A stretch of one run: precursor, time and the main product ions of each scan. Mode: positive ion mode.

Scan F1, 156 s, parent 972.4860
#Mass  Int.
581.245  14
637.306  100
638.312  16
654.334  34
655.337  4
972.485  30

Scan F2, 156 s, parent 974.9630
#Mass  Int.
581.245  12
637.305  100
638.311  15
639.315  5
654.332  22
655.328  4
659.289  76
660.295  11
966.955  3
974.963  82

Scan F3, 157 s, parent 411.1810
#Mass  Int.
133.064  100
133.098  27
197.130  32
309.197  30
310.213  69
351.217  11
369.232  22
370.232  28
393.329  40
394.345  23

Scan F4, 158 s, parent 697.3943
#Mass  Int.
525.180  6
581.245  27
637.307  100
638.311  2

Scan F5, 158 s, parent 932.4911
#Mass  Int.
279.156  2
581.245  11
637.308  100
654.335  51
932.488  14

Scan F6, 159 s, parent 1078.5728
#Mass  Int.
119.085  3
397.201  5
411.181  3
531.276  100
548.304  11
1078.565  69

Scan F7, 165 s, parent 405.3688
#Mass  Int.
59.062  22
293.247  2
300.937  1
323.225  4
344.901  2
347.225  1
387.275  1
387.313  1
387.335  7
405.368  100

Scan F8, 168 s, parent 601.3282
#Mass  Int.
71.062  61
323.278  9
415.249  10
416.253  8
480.827  8
491.191  8
541.364  23
583.473  9
592.921  14
601.335  100

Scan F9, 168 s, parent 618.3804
#Mass  Int.
88.075  1
88.112  27
119.084  1
338.243  1
382.176  1
411.185  1
531.282  4
562.297  1
616.419  1
618.378  100

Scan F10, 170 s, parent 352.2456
#Mass  Int.
59.062  5
74.097  100
149.019  3
279.085  9
335.236  3
335.289  4
352.247  58

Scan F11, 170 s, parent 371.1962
#Mass  Int.
59.062  71
111.042  8
129.054  17
166.956  10
266.998  16
354.306  10
354.334  26
354.350  27
355.065  14
371.198  100

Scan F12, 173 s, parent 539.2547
#Mass  Int.
107.049  4
131.084  3
159.080  22
175.015  6
184.074  4
231.077  6
253.122  2
483.196  12
522.420  5
539.255  100

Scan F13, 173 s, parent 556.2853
#Mass  Int.
159.079  14
175.014  5
231.077  4
253.124  3
357.071  5
371.104  2
373.100  8
483.195  10
539.257  100
556.282  14

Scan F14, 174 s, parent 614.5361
#Mass  Int.
193.157  3
245.226  16
263.237  30
281.248  100
299.261  35
317.269  87
561.489  16
579.499  47
597.511  47
614.539  53

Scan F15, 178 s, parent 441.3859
#Mass  Int.
59.063  25
321.213  100
383.304  22
388.368  12
406.379  42
423.388  16
424.248  9
424.289  9
424.367  34
424.390  27

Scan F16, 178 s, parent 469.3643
#Mass  Int.
89.061  6
133.085  8
177.111  6
340.205  6
406.379  7
416.364  9
434.371  10
452.380  6
460.849  38
469.365  100

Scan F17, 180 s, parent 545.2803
#Mass  Int.
165.029  3
183.041  11
229.002  26
361.097  3
379.112  10
435.171  100
545.283  40

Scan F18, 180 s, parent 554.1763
#Mass  Int.
207.032  8
223.064  20
267.000  18
281.051  13
297.080  6
355.072  52
371.101  100
420.185  6
537.153  13
554.174  25

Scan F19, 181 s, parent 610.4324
#Mass  Int.
151.074  23
291.097  2
417.375  64
482.382  8
539.470  2
557.383  17
593.406  5
593.468  3
593.489  2
610.434  100

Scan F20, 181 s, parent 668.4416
#Mass  Int.
59.062  10
369.344  4
651.317  3
651.352  1
651.386  1
668.444  100

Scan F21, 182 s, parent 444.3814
#Mass  Int.
59.063  19
185.119  7
310.206  3
315.251  3
324.236  3
363.367  9
409.375  13
427.330  4
427.378  10
444.384  100

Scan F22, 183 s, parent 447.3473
#Mass  Int.
59.064  8
89.061  9
165.096  5
318.199  15
406.304  10
411.310  17
429.377  18
438.835  26
438.855  8
447.350  100

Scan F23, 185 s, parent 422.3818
#Mass  Int.
149.019  11
195.123  36
223.154  21
321.213  9
327.031  20
381.205  12
387.315  23
391.284  9
405.260  17
405.360  100

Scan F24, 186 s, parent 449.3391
#Mass  Int.
59.062  36
104.994  2
117.006  2
147.020  3
243.020  5
367.284  25
389.260  11
414.330  1
414.350  1
449.342  100

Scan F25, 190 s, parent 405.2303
#Mass  Int.
323.225  100
341.244  4
345.214  7
364.256  9
405.229  49

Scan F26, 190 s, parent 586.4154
#Mass  Int.
119.086  20
273.262  7
289.245  5
297.239  10
302.304  59
435.303  10
569.379  100
569.424  14
569.474  8
586.412  82

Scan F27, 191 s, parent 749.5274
#Mass  Int.
367.282  5
391.214  3
405.230  5
437.262  2
465.250  16
615.465  9
629.480  22
689.495  69
707.492  3
749.525  100

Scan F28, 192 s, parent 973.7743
#Mass  Int.
615.456  5
615.487  1
629.399  4
629.425  2
629.479  6
689.497  62
913.733  15
931.749  4
973.772  100

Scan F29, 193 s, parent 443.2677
#Mass  Int.
309.209  28
323.225  100
341.236  5
383.248  24

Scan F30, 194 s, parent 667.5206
#Mass  Int.
301.135  1
309.208  15
323.224  18
341.250  1
383.243  3
383.262  1
607.501  19
667.519  100

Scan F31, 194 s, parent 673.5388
#Mass  Int.
329.242  96
367.279  18
389.266  4
613.511  13
631.512  2
673.532  100

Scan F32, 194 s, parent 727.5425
#Mass  Int.
309.211  10
323.226  8
383.244  5
443.270  18
607.498  11
667.521  100
727.542  10

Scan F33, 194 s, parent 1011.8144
#Mass  Int.
309.210  4
383.248  6
667.522  61
727.431  3
727.481  5
727.544  6
951.692  6
951.733  7
951.769  4
1011.808  100

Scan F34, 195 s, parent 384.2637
#Mass  Int.
301.136  6
302.146  38
323.224  13
324.229  100
342.235  13
343.245  4
349.320  9
367.320  7
367.339  5
367.370  4

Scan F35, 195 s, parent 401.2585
#Mass  Int.
59.063  26
107.087  8
175.008  14
301.145  14
323.223  100
323.247  10
341.079  20
341.102  20
366.349  15
383.281  42

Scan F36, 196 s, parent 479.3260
#Mass  Int.
59.063  21
88.081  2
88.112  22
89.115  8
168.001  2
399.303  2
413.266  3
443.259  3
444.339  3
479.326  100

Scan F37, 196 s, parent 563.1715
#Mass  Int.
117.010  8
285.164  19
443.176  16
443.264  6
481.207  4
533.176  14
545.448  5
545.466  5
545.490  5
563.172  100

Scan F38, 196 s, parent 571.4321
#Mass  Int.
321.249  9
413.267  12
500.448  6
511.223  8
511.301  5
518.462  12
527.220  14
536.477  7
536.501  6
571.440  100

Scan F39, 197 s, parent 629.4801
#Mass  Int.
59.063  2
199.020  3
285.163  2
301.134  5
302.142  5
351.305  1
453.381  5
569.159  3
569.387  3
629.474  100

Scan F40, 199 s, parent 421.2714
#Mass  Int.
59.063  5
113.000  15
169.025  72
257.001  6
339.205  7
361.146  7
386.333  16
403.361  9
404.353  8
421.271  100

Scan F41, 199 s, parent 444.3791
#Mass  Int.
59.062  24
185.118  5
323.224  7
324.230  30
384.257  7
386.319  4
395.332  4
409.364  11
427.379  11
444.383  100

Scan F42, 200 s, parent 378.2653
#Mass  Int.
100.112  100
133.081  6
165.109  13
256.967  5
257.963  17
297.006  9
343.232  22
361.318  6
361.337  6
378.269  81

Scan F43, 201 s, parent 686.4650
#Mass  Int.
113.133  2
149.022  26
167.032  6
205.085  9
261.147  3
279.158  32
391.284  100
408.312  4
686.471  15

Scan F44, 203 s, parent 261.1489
#Mass  Int.
98.976  59
99.978  16
140.010  12
140.964  9
141.005  28
158.993  45
159.030  31
160.002  50
160.033  23
201.060  100

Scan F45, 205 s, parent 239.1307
#Mass  Int.
77.045  15
84.052  31
95.070  37
105.034  72
123.084  59
155.046  32
157.021  43
163.077  100
179.066  23
222.141  6

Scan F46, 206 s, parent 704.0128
#Mass  Int.
301.123  6
301.144  18
302.136  19
302.150  4
355.073  6
426.322  15
581.826  4
695.490  8
701.779  6
704.012  100

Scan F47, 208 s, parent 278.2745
#Mass  Int.
98.976  3
121.028  5
149.023  100
158.010  5
205.085  14

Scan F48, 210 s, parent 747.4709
#Mass  Int.
276.092  8
506.210  25
544.250  8
562.253  50
600.311  17
618.315  100
618.337  23
674.386  35
730.439  18
747.470  80

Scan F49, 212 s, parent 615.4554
#Mass  Int.
89.060  2
133.085  4
177.112  3
221.138  1
341.342  1
385.369  1
480.804  1
606.941  14
607.446  3
615.456  100

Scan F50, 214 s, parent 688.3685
#Mass  Int.
285.173  6
391.284  9
392.286  14
393.293  12
431.229  22
511.252  6
549.268  14
551.286  38
671.345  58
688.372  100

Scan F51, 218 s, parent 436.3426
#Mass  Int.
88.113  6
89.060  6
133.088  10
149.023  14
195.121  8
261.040  7
377.128  29
383.325  6
391.287  22
419.370  100

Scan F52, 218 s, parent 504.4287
#Mass  Int.
59.060  3
149.025  6
165.091  5
313.284  3
337.209  4
391.283  8
428.366  100
446.377  51
469.348  12
504.429  57

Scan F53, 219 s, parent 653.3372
#Mass  Int.
369.183  23
447.178  5
524.206  4
541.152  6
580.266  20
597.216  12
597.239  5
621.296  3
636.334  100
653.341  30

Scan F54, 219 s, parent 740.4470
#Mass  Int.
88.112  14
304.105  2
369.186  2
413.257  7
413.282  3
414.273  13
655.315  14
723.376  2
723.403  5
740.454  100

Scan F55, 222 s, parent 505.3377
#Mass  Int.
59.061  15
89.060  11
133.085  19
177.112  14
362.220  16
488.365  11
496.877  100
497.377  14
503.310  8
505.344  89

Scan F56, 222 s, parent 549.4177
#Mass  Int.
89.060  4
133.084  10
177.111  5
204.982  3
317.105  9
489.261  14
532.443  4
540.904  30
541.400  6
549.417  100

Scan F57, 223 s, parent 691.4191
#Mass  Int.
301.140  31
413.267  100
691.416  46

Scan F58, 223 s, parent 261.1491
#Mass  Int.
98.976  100
99.976  36
99.984  8
140.000  41
141.003  31
158.994  17
159.028  34
159.999  29
160.038  68
201.022  16

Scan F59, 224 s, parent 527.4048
#Mass  Int.
89.059  4
133.085  9
177.113  4
221.140  3
384.230  3
385.378  3
510.396  3
518.893  34
519.395  6
527.404  100

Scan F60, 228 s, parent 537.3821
#Mass  Int.
129.049  8
129.063  10
147.067  12
239.236  9
385.294  100
403.309  97
475.036  13
479.192  13

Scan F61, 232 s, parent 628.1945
#Mass  Int.
223.063  23
266.999  16
281.052  19
341.019  16
355.072  79
371.102  100
429.091  16
445.122  25
593.160  9
628.196  86

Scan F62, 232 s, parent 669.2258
#Mass  Int.
59.063  13
184.072  1
279.086  1
279.135  1
391.315  1
502.880  1
652.343  2
652.399  1
652.485  1
669.227  100

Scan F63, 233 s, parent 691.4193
#Mass  Int.
301.141  32
413.267  100
691.419  39

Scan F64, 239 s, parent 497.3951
#Mass  Int.
59.062  19
184.077  3
377.128  6
409.216  2
415.270  7
437.157  2
453.265  3
480.412  2
480.435  2
497.395  100

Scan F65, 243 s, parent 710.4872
#Mass  Int.
59.063  5
320.222  3
413.280  2
431.239  5
625.436  16
666.410  8
693.347  6
693.378  4
693.406  3
710.486  100

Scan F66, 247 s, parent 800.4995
#Mass  Int.
59.061  3
149.025  8
167.035  5
184.071  3
280.164  4
391.286  25
392.289  35
393.291  15
409.318  4
800.496  100

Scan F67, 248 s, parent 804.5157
#Mass  Int.
301.143  2
413.266  100
414.268  100

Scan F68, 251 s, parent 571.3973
#Mass  Int.
88.113  1
301.141  2
413.246  4
413.277  17
467.245  6
490.471  2
509.273  1
511.036  3
554.498  7
571.402  100

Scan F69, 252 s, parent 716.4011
#Mass  Int.
119.086  22
391.293  7
431.228  13
539.281  9
553.460  12
563.272  8
565.293  45
656.437  7
699.386  100
716.408  86

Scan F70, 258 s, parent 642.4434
#Mass  Int.
119.084  20
211.206  10
357.267  37
467.394  12
473.313  8
473.336  12
491.335  62
625.396  23
625.423  48
642.435  100

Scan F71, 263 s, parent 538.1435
#Mass  Int.
207.031  40
223.063  100
281.051  94
297.082  13
299.060  19
397.371  10
480.258  12
503.111  12
521.117  49
538.149  64

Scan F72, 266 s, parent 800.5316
#Mass  Int.
59.062  2
149.022  2
150.026  1
184.072  4
391.288  8
392.288  13
393.291  8
744.468  1
782.571  11
800.539  100

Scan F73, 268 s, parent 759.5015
#Mass  Int.
177.125  7
184.072  100
185.074  14
219.174  97
266.978  25
413.269  7
657.117  7
697.784  7
742.467  31
757.109  7

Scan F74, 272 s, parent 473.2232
#Mass  Int.
147.020  14
147.117  4
159.019  2
165.030  5
210.992  4
229.003  6
305.034  7
361.097  15
417.159  100
473.222  45

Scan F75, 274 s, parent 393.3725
#Mass  Int.
109.102  17
149.022  86
150.026  100
151.028  56
167.035  11
168.039  10
169.039  13
280.168  5
281.162  15
393.369  31

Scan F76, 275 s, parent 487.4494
#Mass  Int.
59.063  31
97.075  19
111.047  4
209.080  9
209.130  15
301.130  10
427.237  25
427.258  35
469.338  59
487.444  100

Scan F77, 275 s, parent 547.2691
#Mass  Int.
59.061  94
269.136  19
413.284  35
529.405  100
529.888  13
530.297  40
530.311  13
530.383  27

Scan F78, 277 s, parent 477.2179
#Mass  Int.
213.164  3
215.144  9
223.052  10
271.206  14
279.113  21
305.034  12
335.177  44
361.096  35
417.161  100
477.214  5

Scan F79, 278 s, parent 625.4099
#Mass  Int.
119.086  11
224.055  9
281.126  8
457.128  9
512.194  34
513.198  39
565.253  37
568.260  8
569.261  32
625.418  100

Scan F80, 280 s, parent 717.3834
#Mass  Int.
86.100  1
97.077  27
125.004  1
184.073  41
442.325  1
643.257  1
643.318  1
659.250  2
659.300  4
717.381  100

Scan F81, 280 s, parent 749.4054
#Mass  Int.
87.055  8
129.101  56
129.137  4
184.072  11
621.304  17
643.283  20
643.306  9
708.224  5
719.299  6
749.406  100

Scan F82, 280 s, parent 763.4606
#Mass  Int.
142.134  5
143.119  17
143.154  100
621.297  9
643.299  20
703.301  75
721.305  10
721.334  5
722.249  7
763.455  41

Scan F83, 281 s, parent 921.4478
#Mass  Int.
301.141  14
643.294  100
921.447  62

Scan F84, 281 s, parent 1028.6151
#Mass  Int.
391.284  2
509.184  4
565.250  7
621.312  100
638.337  51
1028.614  18

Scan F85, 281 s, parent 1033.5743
#Mass  Int.
413.266  38
643.294  72
1033.576  100

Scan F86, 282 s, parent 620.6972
#Mass  Int.
215.143  6
223.052  18
271.205  15
279.115  19
335.178  22
397.059  6
433.153  9
453.124  31
509.187  100
565.249  72

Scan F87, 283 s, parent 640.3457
#Mass  Int.
336.181  4
454.127  5
455.130  6
510.190  15
511.192  24
566.253  8
567.255  28
622.315  7
623.317  100
640.344  17

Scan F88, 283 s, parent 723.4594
#Mass  Int.
102.128  30
103.087  3
103.131  6
509.184  3
510.198  5
566.249  5
621.310  24
622.315  100

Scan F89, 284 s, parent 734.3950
#Mass  Int.
114.092  3
565.263  3
621.310  100
622.313  2
734.401  79

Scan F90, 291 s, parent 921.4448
#Mass  Int.
301.142  48
643.294  100
921.449  95

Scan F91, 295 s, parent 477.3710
#Mass  Int.
59.062  26
88.111  2
335.181  3
417.149  2
417.171  1
442.316  2
445.363  4
459.418  3
460.280  2
477.373  100

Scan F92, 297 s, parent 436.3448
#Mass  Int.
71.085  17
85.104  16
149.021  80
217.046  15
261.035  14
275.168  27
377.131  28
391.294  34
419.314  100
436.351  100

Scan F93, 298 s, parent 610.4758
#Mass  Int.
165.091  22
180.088  4
355.068  12
431.386  100
494.268  9
550.308  13
593.453  7
610.475  43

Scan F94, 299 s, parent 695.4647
#Mass  Int.
71.062  3
74.097  3
580.541  100
635.324  9
635.460  4
695.465  73

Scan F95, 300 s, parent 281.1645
#Mass  Int.
121.025  3
122.031  4
123.032  4
149.021  62
150.026  84
151.027  100
205.087  3
206.089  9
207.091  21
281.164  25

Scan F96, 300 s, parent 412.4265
#Mass  Int.
59.063  47
83.086  3
88.116  5
133.144  3
153.097  28
297.269  4
394.335  5
395.348  3
395.393  100
412.430  95

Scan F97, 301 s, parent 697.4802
#Mass  Int.
514.460  60
638.453  100

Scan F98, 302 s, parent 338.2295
#Mass  Int.
59.062  100
60.064  22
60.081  10
83.087  7
149.024  6
279.161  6
280.102  6
303.306  9
321.150  6
321.321  21

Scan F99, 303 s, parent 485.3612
#Mass  Int.
256.251  1
395.215  5
450.441  4
468.363  3
468.409  3
485.364  100

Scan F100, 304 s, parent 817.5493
#Mass  Int.
163.111  5
219.173  9
470.233  4
576.273  14
632.335  22
688.397  63
697.520  7
713.487  5
744.458  17
817.550  100

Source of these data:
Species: Homo sapiens
Sample: material: plasma; clinical group: Normoglycemic; neuropathy: Neuropathy; method: reversed-phase LC-MS QTOF positive mode
Study: Metabolomics Workbench ST000744 - GNPS - Metabolomics of intensive weight management clinic (IWMC) weight loss
